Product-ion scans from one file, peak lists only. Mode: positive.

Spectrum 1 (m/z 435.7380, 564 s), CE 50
# mass  intensity %
69.0689  8.2
70.0278  20.4
70.0642  21.8
84.0435  52.7
84.0798  17.4
86.0955  100.0
87.0544  31.1
87.0989  4.9
88.0384  12.7
98.0228  4.2
101.0700  14.9
110.0704  27.1
112.0860  10.0
120.0799  35.6
127.0494  5.1
129.1014  13.9
144.0759  5.5
172.0709  6.7
177.1016  5.1
195.0756  4.9
197.1278  8.2
209.1026  6.7
225.0976  12.2
237.0976  4.5
242.1493  4.0
254.1242  5.8
296.1351  9.6
309.1188  4.6

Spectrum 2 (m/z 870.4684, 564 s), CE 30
# mass  intensity %
84.0788  18.6
110.0694  7.4
120.0789  61.3
129.1003  100.0
130.1036  4.6
144.0749  5.5
172.0698  53.9
180.1114  15.0
209.1015  5.0
225.0966  9.3
274.1171  4.9
276.1692  15.1
291.1436  6.7
296.1338  8.5
302.1121  6.2
319.1385  59.0
320.1420  7.3
343.1748  6.5
416.2604  6.4
447.2336  5.0
498.2440  4.9
530.3036  7.3
534.2661  15.7
644.3459  12.2
671.3249  4.7
757.4305  6.8
861.9560  6.3
870.4682  19.7

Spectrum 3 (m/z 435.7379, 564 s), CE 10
# mass  intensity %
86.0956  18.9
87.0544  4.1
132.1011  6.1
322.6771  2.4
389.2086  4.6
402.9641  3.4
403.2140  3.7
404.2156  18.0
404.8842  3.9
416.2615  3.2
419.9804  3.2
420.2295  4.8
420.4787  2.5
422.9682  2.4
423.2185  2.8
424.2363  5.8
424.4863  7.3
424.7357  4.1
426.9785  2.2
427.2250  15.6
427.4756  12.6
427.7262  5.2
431.2353  8.1
431.4818  58.2
431.7322  51.1
431.9828  22.4
432.2333  7.5
435.7378  100.0

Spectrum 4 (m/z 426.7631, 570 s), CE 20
# mass  intensity %
154.0859  8.6
171.1127  36.9
172.0968  24.4
189.1233  12.1
269.1733  42.2
299.1603  3.9
332.7047  20.0
333.2069  2.7
353.7341  9.6
354.2258  77.7
354.7276  23.5
355.2287  2.9
362.7396  16.9
363.2404  5.8
417.7576  43.9
418.2594  16.5
418.7628  2.8
426.7630  100.0

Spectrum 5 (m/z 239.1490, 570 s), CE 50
# mass  intensity %
55.0537  10.8
55.9339  16.1
56.9643  60.4
67.0537  9.7
69.0693  5.0
70.0646  5.2
72.9367  8.5
79.0537  5.4
81.0693  7.3
84.9593  38.5
89.0593  100.0
90.9472  9.1
91.0537  6.7
95.0850  5.6
102.9697  8.5
117.0570  55.0
130.0648  6.4
131.0727  11.3
143.0726  24.0
152.0259  54.6
158.0837  20.6
166.0416  8.6
174.9846  5.3
176.0259  4.5
180.0208  62.3
192.9110  9.6
198.0008  9.8
210.9217  6.9

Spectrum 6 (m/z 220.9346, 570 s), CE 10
# mass  intensity %
57.0700  5.7
71.0856  4.2
89.0598  6.7
90.9767  100.0
133.0859  9.2
137.9875  4.7
139.9630  2.4
157.0170  3.2
157.0283  7.0
157.9737  5.9
158.0124  2.5
175.0278  7.6
181.0717  2.7
192.0164  5.8
193.0024  4.7
193.0383  2.3
197.0124  5.0
198.0007  43.0
198.0434  5.7
198.9777  3.3
203.1068  2.2
204.0279  2.2
215.0226  3.3
217.0021  4.4
220.9341  11.2

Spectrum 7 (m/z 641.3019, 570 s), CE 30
# mass  intensity %
84.0428  49.6
102.0534  81.2
120.0792  50.4
129.1007  15.6
147.1112  8.5
181.0594  17.0
186.1222  10.0
187.0699  12.3
198.0860  8.8
199.0699  19.8
204.1330  71.2
209.0546  25.0
216.0968  15.0
226.0810  100.0
227.0650  12.7
244.0916  45.8
315.1656  22.1
327.1291  11.0
333.1758  31.6
338.0974  28.3
349.1135  14.5
355.1240  22.1
395.1186  36.7
404.2131  37.7
412.1455  37.2
505.2614  64.4
506.2643  11.3
604.3306  22.1

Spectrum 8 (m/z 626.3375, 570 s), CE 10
# mass  intensity %
626.3372  100.0

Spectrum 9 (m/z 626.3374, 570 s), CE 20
# mass  intensity %
626.3370  100.0

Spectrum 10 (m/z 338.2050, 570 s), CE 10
# mass  intensity %
297.8750  1.5
315.8855  2.1
338.2051  100.0

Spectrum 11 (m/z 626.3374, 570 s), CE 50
# mass  intensity %
153.1022  2.3
154.0861  15.7
193.0948  4.7
197.1284  3.2
236.1369  4.4
237.1207  2.6
254.1476  6.6
308.1580  2.9
320.1944  2.9
321.1420  2.6
339.1528  3.9
363.2002  7.6
364.1839  12.2
381.2107  10.6
382.1936  5.3
395.1789  4.9
406.2422  11.3
407.2268  3.6
412.2057  3.0
424.2529  37.4
425.2561  2.8
437.2368  3.7
438.2197  2.5
534.2896  5.6
552.3005  41.3
553.3044  5.4
608.3271  13.7
626.3372  100.0

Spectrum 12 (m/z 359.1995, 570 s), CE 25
# mass  intensity %
60.0558  4.7
70.0652  63.8
84.0808  29.3
110.0713  18.8
115.0866  2.8
116.0707  5.4
120.0808  100.0
121.0841  7.6
129.1022  17.6
130.0863  7.7
147.1128  13.2
174.1187  6.6
183.0805  3.0
187.1084  4.8
195.1128  9.4
226.1550  6.3
244.1655  33.3
245.1691  3.1
254.1612  33.1
255.1649  3.5
257.1399  3.0
267.1491  6.4
276.9545  6.7
285.1346  4.7
294.9650  4.0
295.1438  3.6
319.1947  2.9
337.2047  2.7

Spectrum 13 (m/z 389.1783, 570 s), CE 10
# mass  intensity %
389.1778  100.0

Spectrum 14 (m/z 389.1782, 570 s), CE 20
# mass  intensity %
86.0964  1.1
110.0710  0.6
179.0701  0.9
360.9066  0.6
378.9177  0.5
389.1778  100.0

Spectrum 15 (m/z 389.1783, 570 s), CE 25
# mass  intensity %
86.0965  1.2
110.0714  1.1
179.0700  0.7
234.0648  0.7
306.8957  0.6
389.1779  100.0

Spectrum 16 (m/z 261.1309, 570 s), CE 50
# mass  intensity %
55.0180  12.6
55.0543  20.0
55.9345  19.7
56.9649  100.0
67.0543  15.8
79.0543  67.4
80.0577  21.4
81.0700  23.1
84.9598  95.3
91.0543  19.4
93.0574  14.5
93.0699  15.4
97.0107  14.1
98.0965  22.8
102.9703  30.5
105.0699  26.7
111.8918  13.0
115.0378  17.2
120.0808  25.8
120.9809  22.3
129.9024  18.4
139.0574  14.9
140.0611  25.4
141.0534  25.2
147.9130  24.2
165.9236  49.7
183.9342  30.4
261.1305  39.1

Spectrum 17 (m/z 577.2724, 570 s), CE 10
# mass  intensity %
72.0810  1.5
74.0602  0.7
118.0864  7.9
152.0530  1.4
189.0156  0.7
219.1340  24.3
220.1372  1.8
231.0971  2.3
410.9628  1.7
423.2229  2.1
428.9703  1.9
509.7269  2.3
518.7326  3.7
519.2340  2.0
537.0340  3.4
559.2606  2.3
559.7616  1.6
568.2675  12.0
568.7680  4.9
577.2720  100.0

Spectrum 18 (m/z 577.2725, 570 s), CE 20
# mass  intensity %
72.0811  21.0
74.0604  26.2
102.0551  4.5
118.0865  33.5
120.0811  21.9
129.1024  6.5
152.0531  2.4
173.1285  3.3
201.1235  5.2
219.1341  100.0
220.1378  7.2
231.0978  3.8
249.1237  4.1
306.1446  3.0
366.2030  3.0
371.0083  2.4
405.2135  4.4
427.9683  4.2
428.9671  7.5
445.1569  2.7
446.9780  5.8
509.7276  4.0
510.2275  3.1
518.7335  2.5
559.2623  3.1
559.7617  2.5
568.2675  2.6
577.2695  2.8

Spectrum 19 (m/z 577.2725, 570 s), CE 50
# mass  intensity %
55.0545  6.0
56.0498  10.7
57.0701  5.1
67.0546  6.3
69.0701  5.6
72.0811  38.1
74.0604  66.8
81.0702  6.6
84.0447  26.4
84.0811  70.4
95.0858  7.8
102.0552  22.4
118.0865  17.7
120.0810  100.0
121.0842  6.1
129.1024  44.6
140.0708  11.9
173.1287  10.8
177.1025  5.9
185.0922  5.1
186.1281  5.3
201.1232  5.0
219.1342  9.8
226.0823  5.7
236.2375  4.9
244.0925  6.0
296.9595  16.3
297.9632  8.9

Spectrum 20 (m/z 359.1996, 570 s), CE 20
# mass  intensity %
60.0558  6.0
70.0653  63.5
84.0809  30.1
110.0713  22.9
116.0706  8.7
120.0808  86.7
121.0842  7.0
129.1022  28.6
130.0863  9.8
147.1128  18.5
174.1188  13.8
187.1084  9.4
195.1127  8.1
196.1136  8.4
226.1549  9.3
244.1655  42.6
245.1695  4.6
254.1610  100.0
255.1647  10.5
267.1489  7.8
276.9543  12.5
285.1346  7.1
294.9273  4.9
294.9648  7.7
295.1441  5.1
319.1944  5.4
337.2047  4.8
343.1829  6.0

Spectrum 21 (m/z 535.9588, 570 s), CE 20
# mass  intensity %
134.0428  0.6
173.1268  0.6
175.1172  0.5
323.1813  1.3
416.2214  0.8
480.7433  2.3
481.2485  1.2
502.2755  0.5
521.2838  0.6
529.9546  1.1
530.2863  1.1
530.6184  0.7
535.9581  100.0

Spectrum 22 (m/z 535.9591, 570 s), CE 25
# mass  intensity %
86.0945  0.6
159.0900  4.5
175.1173  2.6
239.1128  1.8
309.1843  3.1
323.1817  4.8
323.6827  1.6
332.9468  0.6
402.2234  2.5
402.7258  0.7
416.2213  5.4
416.7229  2.6
466.7447  1.0
472.7458  1.7
480.7431  9.2
481.2457  4.3
488.3193  1.7
502.2751  2.3
502.6104  2.8
502.9436  0.8
521.2824  2.2
521.6180  2.0
524.2582  2.6
529.9545  4.5
530.2878  6.1
530.6188  1.2
531.2863  0.6
535.9581  100.0

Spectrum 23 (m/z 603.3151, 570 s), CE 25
# mass  intensity %
84.0444  43.0
86.0964  27.1
101.0709  54.9
102.0549  29.6
130.0498  14.7
148.0603  67.7
171.1127  13.0
197.1284  51.2
215.1389  100.0
216.1424  9.2
225.1234  30.2
241.0818  13.4
242.1497  13.5
243.1338  19.4
258.1083  41.2
259.0924  29.5
276.1188  23.1
342.2024  14.1
353.1818  33.7
355.1863  18.0
371.1925  6.4
433.2657  7.4
548.6291  6.1
586.3448  21.9
591.6361  12.1
591.9720  10.4
597.3104  11.3
597.6445  11.2

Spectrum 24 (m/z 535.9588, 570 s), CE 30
# mass  intensity %
74.0581  8.5
86.0946  11.6
110.0696  16.6
130.0634  11.1
159.0901  74.3
170.0585  8.9
175.1176  24.3
239.1124  11.1
287.1712  10.5
309.1845  33.4
309.6860  8.5
323.1817  25.6
395.2136  10.7
402.2244  22.4
402.7259  10.8
416.2215  24.9
416.7222  8.2
472.7455  9.1
480.7435  36.0
481.2436  19.4
488.3191  15.0
502.2754  16.4
502.6093  12.7
524.2590  8.1
529.9553  14.7
530.2871  18.4
530.6213  9.1
535.9582  100.0

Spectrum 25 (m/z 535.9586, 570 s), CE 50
# mass  intensity %
70.0634  31.8
74.0581  10.7
80.9459  8.4
86.0947  43.3
110.0696  69.6
112.0853  15.7
116.0689  6.7
122.0696  9.4
130.0635  24.3
132.0791  15.5
135.0011  8.3
156.1116  7.0
157.1068  7.1
158.0908  8.2
159.0901  100.0
160.0933  11.6
167.0911  7.2
170.0585  14.7
173.1271  9.4
175.1175  27.9
195.0862  7.1
225.1700  6.4
239.1127  13.8
246.1073  7.0
271.1757  8.6
277.1397  8.1
378.1881  6.7
395.2146  13.8

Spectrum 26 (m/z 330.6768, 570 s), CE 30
# mass  intensity %
70.0650  5.1
86.0963  6.5
115.0866  3.6
132.0808  21.0
144.0809  3.6
154.0861  5.7
159.0917  37.1
160.0756  3.4
160.0952  3.6
170.0600  100.0
171.0636  9.6
175.1188  6.3
187.0714  5.6
196.1117  2.2
197.1282  2.9
199.0869  6.0
211.0804  3.4
212.0810  4.0
219.8975  2.8
221.0865  3.9
237.9085  5.0
248.9007  3.2
265.9027  3.1
271.1766  9.9
288.2033  6.3
304.1616  3.2
326.1459  4.5

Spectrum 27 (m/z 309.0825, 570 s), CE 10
# mass  intensity %
267.9656  1.2
268.9212  2.7
285.9765  3.2
286.9323  2.6
291.1947  0.9
309.0820  100.0

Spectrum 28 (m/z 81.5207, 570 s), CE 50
# mass  intensity %
51.0230  2.2
53.0388  49.0
54.0339  7.1
56.9650  100.0
63.9425  25.2

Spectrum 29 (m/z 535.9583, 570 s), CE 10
# mass  intensity %
535.9579  100.0
536.2921  86.1

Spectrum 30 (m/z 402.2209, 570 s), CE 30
# mass  intensity %
60.0431  43.7
70.0638  15.4
74.0585  11.2
80.9463  6.7
86.0952  88.4
110.0699  12.5
116.0691  11.1
130.0640  18.7
135.0014  7.8
156.1118  7.7
158.0911  11.2
159.0906  63.4
160.0939  6.1
173.1273  20.2
175.1180  66.0
201.1227  7.7
239.1131  8.3
250.9382  6.7
271.1755  17.0
288.2024  100.0
289.2047  9.4
309.1844  17.3
323.1819  22.0
323.6841  7.4
360.9291  6.8
383.3306  9.1
395.2147  10.2
402.2243  17.7

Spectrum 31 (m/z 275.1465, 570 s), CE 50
# mass  intensity %
55.0542  6.4
55.9343  6.3
56.9648  23.3
58.9604  6.0
67.0541  5.9
72.9370  5.8
79.0541  8.3
81.0697  6.7
84.9597  100.0
90.9476  12.4
91.0542  27.8
102.9703  25.9
105.0700  25.1
120.9806  10.8
130.9328  7.4
154.0861  5.8
158.9278  21.2
161.8899  10.8
164.9998  27.1
176.9384  18.8
180.0808  34.8
180.8881  29.5
181.0885  14.6
182.0962  9.7
192.9110  6.9
196.1120  9.2
208.8832  6.3
275.1461  21.6

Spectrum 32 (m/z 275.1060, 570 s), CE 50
# mass  intensity %
55.0179  29.8
56.0496  7.9
56.9649  12.2
58.9605  8.8
74.0060  14.4
79.0543  4.5
81.0700  17.7
84.0445  20.3
84.9598  29.9
85.0397  5.5
94.0652  4.3
98.0965  100.0
102.9703  8.6
105.0700  8.7
112.0393  13.4
120.9809  5.6
122.0964  6.1
123.1042  10.4
124.1120  5.0
130.0499  11.7
154.0686  3.2
176.9384  5.9
180.0808  10.5
180.8881  5.9
181.0895  4.8
182.0970  3.5
194.9491  3.2
196.1121  3.1

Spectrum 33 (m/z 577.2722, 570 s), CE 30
# mass  intensity %
72.0810  46.8
74.0602  76.3
84.0444  6.5
84.0810  18.2
95.0856  5.2
102.0550  18.4
109.1011  4.3
118.0863  39.1
120.0809  89.6
121.0841  6.9
129.1023  27.4
173.1284  14.3
177.1020  6.8
185.0921  5.7
201.1234  19.1
203.1024  5.4
213.0871  4.9
219.1339  100.0
220.1375  6.6
249.1232  7.6
264.2686  6.4
306.1449  5.0
348.1918  4.6
427.9676  5.5
428.9681  13.4
446.9785  9.4
470.2246  6.7
558.5612  5.2

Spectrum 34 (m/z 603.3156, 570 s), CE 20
# mass  intensity %
84.0444  13.9
86.0964  7.5
101.0710  25.8
102.0549  16.0
130.0495  9.3
148.0603  86.0
197.1284  18.6
215.1390  64.4
216.1422  6.0
225.1230  18.3
243.1339  30.7
258.1085  25.8
259.0921  20.4
276.1187  35.8
342.2026  8.1
353.1821  23.4
355.1861  11.9
371.1922  7.5
548.2939  18.4
548.6276  10.7
554.2973  8.4
586.3447  27.3
591.6373  16.3
591.9701  11.4
597.3115  86.4
597.6447  79.6
597.9787  40.6
603.3146  100.0

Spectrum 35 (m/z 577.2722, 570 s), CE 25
# mass  intensity %
72.0811  32.2
74.0603  48.4
84.0810  5.9
102.0551  8.7
118.0865  35.4
120.0810  50.2
121.0841  3.7
129.1024  13.2
173.1286  7.9
185.0922  3.8
201.1236  12.4
203.1028  4.1
219.1340  100.0
220.1379  7.4
236.2371  3.9
249.1238  7.2
264.2687  4.1
306.1448  3.7
371.0075  4.7
405.2138  5.2
426.9651  5.6
427.9676  8.4
428.9690  16.3
444.9757  4.1
445.9796  5.9
446.9810  12.7
470.2260  3.9
558.5614  4.7

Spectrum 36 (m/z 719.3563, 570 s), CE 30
# mass  intensity %
72.0810  15.8
86.0966  82.9
130.0500  15.0
147.0765  100.0
159.0763  9.7
159.1130  5.5
185.1286  5.5
187.0713  48.8
201.1234  13.2
241.1184  8.4
246.1448  31.0
252.1346  6.4
255.1339  7.7
256.1289  14.9
270.1448  9.9
272.1603  15.0
284.1241  5.8
300.1553  52.1
325.1139  11.2
342.1658  5.8
343.1249  12.6
354.2017  5.6
355.1610  13.1
369.1769  14.8
387.1870  13.1
438.1982  22.4
442.1942  6.4
456.2084  11.9

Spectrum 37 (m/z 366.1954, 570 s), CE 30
# mass  intensity %
72.0808  8.6
86.0965  11.7
99.0554  100.0
110.0713  8.2
120.0807  10.0
130.0650  14.8
132.0808  69.8
158.0838  8.5
159.0763  8.5
159.0917  39.3
170.0600  36.2
175.1190  9.9
187.0720  14.7
187.0865  94.1
188.0899  8.4
194.9245  8.3
219.0475  19.1
222.9914  14.7
230.1288  55.2
241.0020  34.2
258.1233  9.4
271.1761  17.9
279.0180  9.2
288.2028  14.5
307.0130  8.4
326.1457  10.3
361.1827  73.9
362.1853  10.8

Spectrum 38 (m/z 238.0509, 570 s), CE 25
# mass  intensity %
56.9650  5.2
69.0701  3.6
72.9373  4.0
81.0700  4.7
89.0599  100.0
90.9478  3.5
95.0857  4.3
105.0336  8.2
107.0704  3.3
130.0100  4.8
133.0860  19.2
146.0601  17.4
149.0233  9.4
150.0349  5.4
154.0686  3.9
166.9790  6.9
176.0505  5.1
186.0073  9.5
193.1335  4.6
194.9740  10.3
195.0125  14.2
196.9743  27.0
197.0122  18.1
212.9848  4.2
214.9849  40.3
215.0224  9.0
219.9903  9.5
220.0403  9.2

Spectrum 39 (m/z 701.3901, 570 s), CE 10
# mass  intensity %
701.3901  100.0

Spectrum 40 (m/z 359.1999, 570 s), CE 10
# mass  intensity %
70.0653  2.2
120.0809  2.2
129.1025  2.4
196.1136  4.4
254.1612  71.2
255.1646  8.3
276.9547  4.5
294.9272  5.9
294.9651  3.0
312.9377  3.9
317.9814  4.1
318.9002  3.1
318.9761  10.0
319.1946  7.0
335.1167  2.8
335.8494  4.5
335.9460  4.1
335.9923  3.4
336.1213  3.7
336.8894  4.1
336.9110  2.2
336.9520  2.0
336.9860  6.8
337.2051  6.8
341.3048  3.4
343.1890  4.5
353.1287  6.7
359.1990  100.0

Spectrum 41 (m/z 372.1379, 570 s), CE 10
# mass  intensity %
80.9476  1.0
86.0961  6.8
132.1017  1.3
147.0648  1.0
242.8911  1.2
253.0795  3.4
308.9001  1.0
349.8552  2.9
354.1268  3.4
372.1376  100.0

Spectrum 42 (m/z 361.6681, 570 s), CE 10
# mass  intensity %
56.0478  1.2
104.0515  16.7
140.0806  0.5
173.0546  1.2
173.0908  0.6
232.9277  0.6
247.0738  0.7
296.9215  0.8
314.9330  0.7
320.1974  1.0
320.8302  1.6
320.8652  0.7
320.9008  1.8
321.2098  2.2
329.1934  0.6
337.6659  2.6
337.8330  0.7
337.8689  0.9
337.9229  0.5
338.2080  0.8
338.8399  1.3
338.9110  3.2
338.9695  1.5
339.2206  3.6
352.1266  1.1
352.6629  1.5
353.1570  1.4
361.6680  100.0

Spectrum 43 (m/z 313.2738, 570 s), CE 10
# mass  intensity %
57.0696  0.6
100.1311  0.5
112.0342  0.5
251.1077  0.5
313.2736  100.0

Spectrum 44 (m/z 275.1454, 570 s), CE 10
# mass  intensity %
210.9504  1.1
228.9611  0.5
233.9665  0.6
252.8728  0.6
275.1454  100.0

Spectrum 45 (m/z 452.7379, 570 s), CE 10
# mass  intensity %
84.0445  4.1
101.0710  2.1
102.0551  8.4
130.0498  4.6
148.0605  32.3
197.1286  8.7
225.1234  6.1
353.1819  12.8
431.2312  2.3
435.2206  2.8
436.7338  2.9
436.9056  4.9
437.2385  6.8
439.4763  10.0
439.7254  13.2
439.9757  7.9
443.7326  15.8
443.9802  43.6
444.2304  34.8
444.4806  16.1
444.7312  6.8
448.2353  96.1
448.4857  100.0
448.7361  50.1
448.9866  18.5
449.2372  4.5
452.7378  98.4

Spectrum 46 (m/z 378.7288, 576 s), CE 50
# mass  intensity %
82.0651  4.6
99.0677  2.2
100.0756  2.6
110.0600  4.5
110.0965  5.4
111.0440  2.3
118.0863  16.6
126.0913  4.6
136.0757  2.2
153.1022  12.2
154.0862  100.0
155.0897  6.7
171.1127  11.7
172.0968  13.1
184.1206  14.9
196.1445  20.1
197.1284  19.5
214.1551  4.9
228.1232  5.3
245.1497  5.4

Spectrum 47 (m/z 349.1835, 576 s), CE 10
# mass  intensity %
221.0920  0.8
280.8898  0.7
302.9015  1.0
321.0759  0.9
325.8708  2.1
326.8557  0.8
326.8798  0.7
327.1840  1.1
349.1829  100.0

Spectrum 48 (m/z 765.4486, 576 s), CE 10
# mass  intensity %
765.4482  100.0

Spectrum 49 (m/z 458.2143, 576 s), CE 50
# mass  intensity %
70.0652  100.0
71.0684  4.0
72.0806  2.6
83.0603  2.8
100.1121  17.5
110.0713  43.5
111.0745  2.4
114.0547  3.3
116.0706  6.5
127.0865  22.3
136.0755  2.6
154.0862  21.2
171.1127  2.9
172.0967  5.5
185.0920  12.3
195.0760  2.1
196.1332  10.0
197.1284  4.7
209.1034  3.4
209.1649  4.8
210.1487  4.0
213.0870  14.7
235.1189  2.6
253.0933  2.7
262.1299  2.2
350.1462  3.5
352.1254  3.2

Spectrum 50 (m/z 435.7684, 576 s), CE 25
# mass  intensity %
154.0862  20.3
171.1127  52.1
172.0968  44.3
173.1002  3.0
189.1233  16.2
269.1732  17.9
278.1785  54.7
281.1491  3.1
290.6941  2.5
299.1598  3.3
341.2183  2.3
341.7101  12.0
342.2018  7.9
354.2257  7.0
359.2287  3.5
362.7393  10.4
363.2312  100.0
363.7328  32.5
364.2341  5.5
367.2336  3.0
371.7444  15.7
372.2461  4.6
384.2604  4.4
426.7629  13.4
427.2644  5.3
435.7683  14.7

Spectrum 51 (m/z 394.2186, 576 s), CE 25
# mass  intensity %
393.2079  0.7
393.7094  0.5
394.2185  100.0
394.3465  1.6

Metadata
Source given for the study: Homo sapiens
Study: Recurrent unidentified spectra of human plasma (consensus spectra)
